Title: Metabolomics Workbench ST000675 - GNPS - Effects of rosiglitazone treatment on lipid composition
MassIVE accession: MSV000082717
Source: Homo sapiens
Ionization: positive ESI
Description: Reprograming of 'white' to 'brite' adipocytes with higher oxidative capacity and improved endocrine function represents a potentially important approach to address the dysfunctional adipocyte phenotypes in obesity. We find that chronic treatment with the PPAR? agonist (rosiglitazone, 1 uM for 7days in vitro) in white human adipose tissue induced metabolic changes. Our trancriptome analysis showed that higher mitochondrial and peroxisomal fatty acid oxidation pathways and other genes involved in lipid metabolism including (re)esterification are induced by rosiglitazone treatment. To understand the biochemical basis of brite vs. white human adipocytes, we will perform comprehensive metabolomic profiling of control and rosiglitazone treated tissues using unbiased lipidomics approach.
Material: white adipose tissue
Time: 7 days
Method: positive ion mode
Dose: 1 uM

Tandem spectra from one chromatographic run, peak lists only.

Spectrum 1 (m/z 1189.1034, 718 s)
m/z Int.
549.4846 2
575.5001 2
577.5203 4
579.5364 1
603.5319 9
605.5518 16
607.5643 5
631.5660 3
633.5823 11
635.5853 2
661.6074 2
689.6420 1
831.7604 1
887.7982 4
889.8168 3
906.8392 1
915.8321 6
943.8790 1
1172.0463 1
1172.0758 1
1185.3501 1
1189.0996 100

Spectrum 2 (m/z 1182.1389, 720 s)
m/z Int.
262.2527 2
264.2695 5
528.4869 2
598.5921 2
600.6118 9
782.7368 3
796.7606 3
810.7711 14
880.8433 39
882.8579 100
884.8782 20
894.8542 6
894.8709 1
896.8702 3
898.8751 2
899.8890 4
900.8810 3
908.8746 13
910.8812 2
1023.9247 5
1165.1067 91
1182.1335 24

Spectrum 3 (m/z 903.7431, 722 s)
m/z Int.
265.2525 2
339.2880 1
575.5023 1
576.5051 2
578.5200 1
601.5142 7
602.5177 14
603.5304 56
604.5347 100
605.5448 8
606.5474 13
629.5474 1
630.5482 3
886.7797 8

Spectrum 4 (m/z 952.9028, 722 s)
m/z Int.
315.2691 9
339.2897 9
369.3507 20
575.4995 9
577.5058 10
577.5248 13
601.5234 18
603.5288 90
604.5347 16
605.5427 20
625.5020 8
627.5301 8
651.5236 32
651.6029 30
651.6176 15
652.5379 10
653.5471 99
653.6088 26
655.5578 24
679.5931 10
917.8113 13
935.7973 100

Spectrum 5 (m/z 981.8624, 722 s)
m/z Int.
291.2223 1
575.5113 3
577.5233 3
601.5178 6
603.5376 5
605.5330 7
613.4845 3
682.5745 2
964.6764 3
964.7209 22
964.8286 9
981.8718 100

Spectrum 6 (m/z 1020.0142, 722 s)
m/z Int.
577.5159 11
578.5190 18
605.5474 42
606.5505 55
633.5790 19
634.5828 30
661.6113 8
662.6131 15
689.6388 16
690.6446 33
691.6572 3
692.6602 6
717.6717 30
718.6742 72
719.6866 43
720.6902 100
745.7024 11
746.7056 30
748.7213 2
1002.9435 3

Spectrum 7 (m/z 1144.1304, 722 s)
m/z Int.
758.7310 2
786.7680 4
842.8232 9
844.8409 15
862.8574 2
870.8571 37
872.8490 2
888.8663 2
1127.0952 100
1144.1262 3

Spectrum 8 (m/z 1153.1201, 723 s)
m/z Int.
264.2678 2
548.5444 1
586.5840 1
588.6036 2
606.6047 2
606.6296 1
612.5952 1
614.6215 5
632.6337 1
634.6425 1
784.7474 3
812.7855 3
842.8170 1
868.8430 24
870.8571 64
872.8751 5
888.8759 5
890.8876 1
896.8721 29
898.8927 5
914.8824 1
1153.1119 100

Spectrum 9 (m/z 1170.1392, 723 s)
m/z Int.
264.2673 2
612.6114 1
614.6159 3
784.7452 3
786.7570 1
812.7851 2
868.8445 19
870.8596 50
872.8837 2
888.8637 3
896.8668 27
898.8721 1
898.8969 1
914.9034 1
1153.1112 100
1170.1382 12

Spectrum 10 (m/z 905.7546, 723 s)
m/z Int.
265.2544 2
576.5020 2
577.5182 5
578.5206 8
601.5139 2
603.5310 32
604.5353 59
605.5449 66
606.5502 100
607.5598 3
608.5657 4
623.5029 3
631.5693 4
632.5673 12
888.8115 3

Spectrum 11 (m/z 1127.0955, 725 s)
m/z Int.
264.2695 2
586.5916 1
588.5986 1
606.6168 2
614.6235 5
624.6300 1
634.6541 1
758.7346 6
786.7678 7
804.7850 2
814.8052 1
827.7051 1
827.7907 1
842.8362 15
844.8494 20
862.8406 1
870.8620 50
872.8646 1
872.8959 2
888.8752 3
898.8993 2
1127.0948 100

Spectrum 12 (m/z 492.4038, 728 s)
m/z Int.
60.0853 3
88.1156 5
102.1293 100
325.2160 2
369.0104 2
411.0809 5
411.1069 2
457.1861 1
474.2651 2
475.1846 2
475.2953 2
492.4053 38

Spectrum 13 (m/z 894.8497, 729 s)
m/z Int.
88.1138 5
116.1442 2
262.2521 6
264.2679 3
549.4844 2
573.4858 2
575.5005 1
577.5097 1
579.5357 1
593.5483 3
595.4681 2
595.5568 1
597.4863 12
599.5020 9
603.5337 1
607.5547 2
612.6046 9
614.6161 3
621.5508 1
859.7119 1
877.7231 6
894.8480 100

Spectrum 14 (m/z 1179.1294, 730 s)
m/z Int.
262.2562 2
264.2702 5
528.5078 2
612.6047 2
614.6244 8
634.6506 2
810.7693 20
828.7912 2
868.8600 2
894.8584 41
896.7925 1
896.8738 100
898.8636 4
898.8970 11
914.9139 1
922.8724 3
924.9266 2

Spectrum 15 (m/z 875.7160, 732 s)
m/z Int.
263.2373 2
574.4862 3
575.5008 58
576.5043 100
577.5160 41
578.5201 69
601.5163 45
602.5198 87
603.5309 8
604.5346 16
840.7471 2
858.7540 19

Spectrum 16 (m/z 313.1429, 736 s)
m/z Int.
65.0425 2
82.0733 7
91.0560 79
102.1300 3
104.9954 3
149.0235 100
205.0835 12
205.0968 3
313.1392 18

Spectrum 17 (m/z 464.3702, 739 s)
m/z Int.
73.0481 2
74.0992 100
88.1141 14
102.1266 4
207.0499 4
223.0668 13
341.0057 2
341.0184 9
342.0113 6
343.0286 3
379.2614 4
381.2065 5
429.0688 10
431.0838 22
447.0929 3
447.1183 15
464.3767 76

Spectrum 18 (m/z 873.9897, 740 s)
m/z Int.
261.2216 2
263.2369 3
573.4861 22
574.4899 43
575.5016 54
576.5049 100
577.5166 8
578.5196 14
599.5016 28
600.5051 64
601.5167 14
602.5204 32
838.7339 5
856.7440 48
870.9678 1

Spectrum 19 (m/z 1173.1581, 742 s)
m/z Int.
577.5184 2
603.5272 1
605.5486 3
607.5618 1
633.5795 2
634.6445 1
786.7733 1
787.7699 2
870.8575 4
871.8608 12
872.8668 4
873.8792 13
887.8074 1
891.8961 2
898.8947 4
899.8951 14
917.9063 2
1155.1404 1
1156.1316 100

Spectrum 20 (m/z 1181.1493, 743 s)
m/z Int.
264.2685 1
614.6192 2
616.6367 2
634.6473 3
652.6569 1
812.7792 4
830.7933 1
840.8069 1
868.8389 1
870.8649 3
896.8743 21
898.8885 56
900.9084 2
916.9005 5
924.9104 1
926.9197 1
1181.1417 100

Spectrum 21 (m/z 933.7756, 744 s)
m/z Int.
74.0986 2
102.1286 3
575.5001 2
576.5063 2
577.5151 3
578.5135 4
603.5276 11
604.5385 20
605.5441 12
606.5523 14
631.5617 8
632.5682 18
633.5771 26
634.5803 42
635.5948 3
636.5969 4
651.5316 2
659.5927 3
660.5953 6
851.7040 8
916.8329 3
933.7687 100

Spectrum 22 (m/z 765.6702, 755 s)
m/z Int.
102.1274 5
466.3973 6
467.4124 3
468.4062 8
491.3685 3
491.3987 4
491.4158 3
492.3809 7
492.4023 3
492.4230 3
493.4290 3
494.3974 5
520.4442 7
522.4615 6
548.4756 9
575.5001 4
576.5129 15
578.5171 4
579.5434 4
580.5320 26
580.5683 4
765.6759 100

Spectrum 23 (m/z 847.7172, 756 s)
m/z Int.
263.2393 3
547.4722 40
548.4749 74
549.4866 54
550.4912 100
551.4988 3
552.5074 5
573.4875 35
574.4894 76
575.5035 41
576.5065 79
578.5170 3
601.5179 22
602.5208 53
604.5355 6
812.7188 3
830.7267 24

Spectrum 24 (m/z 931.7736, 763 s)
m/z Int.
601.5199 7
602.5192 14
603.5319 31
604.5362 51
605.5510 4
606.5492 7
629.5488 6
630.5533 15
631.5638 51
632.5655 100
633.5756 9
634.5801 16
658.5796 3
914.8259 14

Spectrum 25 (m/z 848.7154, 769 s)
m/z Int.
263.2396 1
265.2535 1
313.2746 1
547.4703 3
548.4737 2
549.4868 79
550.4921 2
551.5002 31
574.4877 2
575.5020 100
576.5032 2
577.5179 40
602.5197 1
603.5331 22
831.7393 5

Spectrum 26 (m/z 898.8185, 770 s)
m/z Int.
261.2219 1
263.2368 2
265.2518 1
337.2729 1
339.2890 2
575.5032 3
577.5173 6
597.4873 1
599.5020 79
600.5056 2
601.5172 100
603.5333 15
625.5165 4
627.5334 2
863.7463 4
881.7564 38

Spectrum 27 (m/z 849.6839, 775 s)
m/z Int.
547.4724 2
548.4736 3
549.4855 43
550.4886 72
551.5004 16
552.5042 25
575.5009 53
576.5040 100
577.5162 19
578.5190 38
603.5317 10
604.5371 20
832.7428 5
849.6891 14

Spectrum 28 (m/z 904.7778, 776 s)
m/z Int.
265.2520 1
575.5007 2
577.5164 7
602.5200 3
603.5319 56
604.5353 30
605.5458 100
606.5516 3
607.5596 6
631.5616 10
887.7988 5

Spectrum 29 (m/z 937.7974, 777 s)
m/z Int.
59.0653 1
551.4970 3
552.5067 4
579.5403 1
580.5385 2
607.5683 2
608.5660 3
635.5941 3
636.5987 6
655.5614 1
663.5897 1
663.6257 4
664.6276 10
852.7061 2
855.7371 16
877.7164 1
879.7414 13
893.6907 1
893.7217 1
937.8026 100

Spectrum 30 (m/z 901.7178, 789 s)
m/z Int.
265.2529 2
339.2903 2
599.5026 2
600.5043 5
601.5165 55
602.5201 100
603.5318 30
604.5361 53
628.5350 3
866.7667 3
884.7735 20
901.7172 11

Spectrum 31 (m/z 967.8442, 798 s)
m/z Int.
59.0652 2
88.1137 2
600.5056 1
882.7558 81
885.7828 10
907.7211 3
907.7742 12
909.7834 16
923.7200 1
923.7667 6
967.8431 100

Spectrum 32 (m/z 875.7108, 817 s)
m/z Int.
263.2373 2
574.4881 2
575.5016 57
576.5055 100
577.5167 41
578.5206 69
601.5170 43
602.5207 89
603.5325 8
604.5359 16
840.7488 3
858.7589 17
875.7042 9

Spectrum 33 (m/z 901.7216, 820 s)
m/z Int.
265.2522 1
599.5022 2
600.5039 5
601.5164 53
602.5196 100
603.5323 28
604.5349 50
628.5372 2
866.7632 3
884.7743 20
901.7167 11

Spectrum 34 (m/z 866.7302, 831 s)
m/z Int.
59.0634 2
88.1137 10
537.4822 2
551.5040 3
564.5069 2
565.5168 30
566.5195 10
567.5226 8
577.5119 5
578.5233 9
579.5316 51
591.5303 3
592.5370 9
593.5444 39
607.5560 4
866.7266 100

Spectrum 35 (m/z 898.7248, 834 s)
m/z Int.
263.2365 2
339.2896 2
575.5010 3
577.5182 6
599.5014 76
600.5051 2
601.5164 100
603.5320 13
625.5161 4
863.7452 4
881.7504 42

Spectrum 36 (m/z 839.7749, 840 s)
m/z Int.
88.1117 1
537.4865 4
538.4877 7
539.4958 1
551.4987 8
552.5045 11
564.5026 1
565.5178 16
566.5220 31
577.5154 2
579.5310 3
580.5349 4
583.5211 1
594.5500 1
762.5029 5
774.5439 3
792.5449 3
804.6024 1
822.6157 1
839.7744 100

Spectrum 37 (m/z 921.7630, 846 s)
m/z Int.
88.1141 100
576.4999 17
622.5834 18

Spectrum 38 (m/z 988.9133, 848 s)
m/z Int.
102.1289 3
575.5078 1
602.5263 1
603.5319 11
604.5414 1
605.5461 3
687.6212 2
687.6508 1
688.6265 2
689.6390 21
691.6478 2
715.6655 2
830.7296 3
881.7394 1
882.7538 3
903.7347 27
905.7593 1
906.7551 39
907.5115 3
928.6683 1
929.7106 1
988.9191 100

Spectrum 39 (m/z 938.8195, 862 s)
m/z Int.
325.2100 1
577.5251 1
589.5013 1
591.5117 1
615.4999 1
625.5093 1
636.5914 1
639.5139 1
651.5305 1
653.5487 1
665.6332 1
853.7247 32
855.7231 1
855.7471 1
856.7410 15
878.6791 1
878.7298 2
880.7394 15
894.7220 2
920.7408 1
921.7775 1
938.8143 100

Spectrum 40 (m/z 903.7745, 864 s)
m/z Int.
265.2531 1
576.5063 2
578.5203 1
601.5170 7
602.5198 13
603.5314 54
604.5353 100
605.5462 7
606.5503 11
629.5491 1
630.5526 3
886.7915 7

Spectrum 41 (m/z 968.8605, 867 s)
m/z Int.
88.1138 9
551.4873 1
575.5064 1
599.4883 1
801.6948 1
825.6940 1
883.7643 45
886.7723 2
908.7681 6
910.7842 7
924.7288 1
924.7761 1
968.8568 100

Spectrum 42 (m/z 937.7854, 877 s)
m/z Int.
635.5901 5
636.6091 4
664.6241 6
852.7060 22
855.7360 100
877.7188 9
879.7394 95
893.7198 11

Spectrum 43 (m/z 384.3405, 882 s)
m/z Int.
59.0523 3
74.0988 6
88.1141 100
102.1298 17
116.1448 4
163.1102 5
193.0865 12
255.1186 15
283.1080 2
288.9189 8
297.1831 2
311.1857 9
366.1870 1
367.1708 1
367.2270 4
367.2676 27
384.3426 63

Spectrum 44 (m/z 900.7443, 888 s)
m/z Int.
263.2368 1
265.2523 1
339.2897 2
575.5004 1
577.5172 1
599.5012 5
600.5056 2
601.5173 100
602.5197 3
603.5325 54
605.5448 1
627.5330 2
865.7568 2
883.7697 16

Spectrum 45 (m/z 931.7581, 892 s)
m/z Int.
601.5150 4
602.5201 6
603.5325 14
604.5358 25
605.5435 2
606.5480 2
629.5467 4
630.5491 6
631.5622 25
632.5674 46
633.5803 4
634.5817 8
914.8214 6
931.7664 100

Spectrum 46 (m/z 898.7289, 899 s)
m/z Int.
263.2368 2
339.2897 2
575.5039 2
577.5173 5
599.5010 75
600.5007 2
601.5168 100
603.5327 12
625.5152 4
863.7410 4
881.7552 36

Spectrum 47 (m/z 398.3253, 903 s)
m/z Int.
88.1146 100
102.0910 17
102.0985 5
102.1295 37
116.1410 9
133.9810 4
184.0621 7
212.1181 10
234.0036 3
256.9678 5
294.1073 9
297.1650 9
311.1758 24
311.2112 15
329.0404 6
336.0009 3
338.0115 19
338.9762 12
357.1584 29
363.1202 10
381.2091 3
398.3195 62

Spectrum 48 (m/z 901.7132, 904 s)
m/z Int.
263.2352 2
599.5001 3
600.5057 5
601.5160 54
602.5211 100
603.5328 26
604.5361 53
628.5367 2
866.7681 2
884.7758 19
901.7168 19

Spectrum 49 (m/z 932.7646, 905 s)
m/z Int.
74.0981 3
102.1280 3
577.5128 5
603.5303 39
604.5343 8
605.5478 32
631.5623 33
632.5670 18
633.5776 83
634.5857 3
635.5893 7
659.5935 9
661.6244 3
897.7391 3
915.8400 3
932.7717 100

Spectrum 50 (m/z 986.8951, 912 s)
m/z Int.
100.1140 1
102.1297 4
577.5197 1
601.5163 7
602.5348 1
603.5346 5
629.5391 2
629.5863 1
659.6071 1
686.6135 1
687.6252 13
689.6409 5
715.6481 1
828.7189 3
880.7277 2
882.6160 1
901.7257 5
904.7434 8
904.7833 1
926.6638 1
969.8834 2
986.9036 100

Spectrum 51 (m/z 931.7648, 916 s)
m/z Int.
601.5184 3
602.5216 6
603.5314 13
604.5356 22
606.5524 2
629.5480 3
630.5502 6
631.5645 22
632.5669 42
633.5778 4
634.5821 7
914.8324 5
931.7690 100

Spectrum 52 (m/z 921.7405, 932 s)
m/z Int.
88.1132 100
576.4979 31
620.5668 23
622.5706 23
853.7280 27
855.7476 22

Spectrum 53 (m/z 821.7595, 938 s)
m/z Int.
521.4535 41
522.4576 69
523.4688 36
524.4733 55
547.4712 52
548.4727 100
549.4860 28
550.4896 57
575.5002 38
576.5041 75
577.5186 8
578.5192 19
603.5323 8
604.5358 20
804.7142 8

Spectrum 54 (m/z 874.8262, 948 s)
m/z Int.
263.2368 3
265.2526 2
313.2742 1
339.2896 1
573.4871 2
574.4891 1
575.5014 100
576.5052 3
577.5167 72
600.5075 2
601.5172 85
603.5323 17
839.7429 2
857.7542 14
871.9784 1

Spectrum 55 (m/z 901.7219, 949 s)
m/z Int.
599.5033 3
600.5039 4
601.5169 55
602.5195 100
603.5327 27
604.5353 53
628.5331 2
866.7693 3
884.7749 20
901.7205 24

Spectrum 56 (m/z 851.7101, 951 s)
m/z Int.
239.2360 1
549.4857 4
550.4911 6
551.5004 30
552.5058 46
571.4725 1
577.5179 50
578.5215 100
579.5308 2
580.5378 3
605.5501 2
606.5526 3
816.6570 1
834.7630 2
851.6974 17

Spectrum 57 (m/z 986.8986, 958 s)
m/z Int.
100.1148 1
102.1308 4
575.4949 1
601.5167 6
602.5276 1
603.5245 4
603.5474 1
629.5493 1
685.6137 2
687.6196 11
687.6655 1
689.6433 3
713.6570 1
828.7014 4
880.7518 5
885.7976 1
901.7206 8
904.7414 10
933.6877 1
935.7720 1
969.8994 1
986.9062 100

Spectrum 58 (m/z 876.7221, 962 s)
m/z Int.
265.2526 2
575.4999 9
576.5052 5
577.5165 100
578.5207 4
579.5261 9
601.5157 1
602.5196 4
603.5320 65
605.5446 3
859.7692 4

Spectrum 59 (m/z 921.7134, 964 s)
m/z Int.
88.1140 100
576.5046 30
904.7476 44

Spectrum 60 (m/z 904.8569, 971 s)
m/z Int.
265.2517 1
575.5006 2
577.5136 7
602.5206 3
603.5323 55
604.5344 26
605.5458 100
606.5527 3
607.5601 6
631.5631 10
887.7978 5
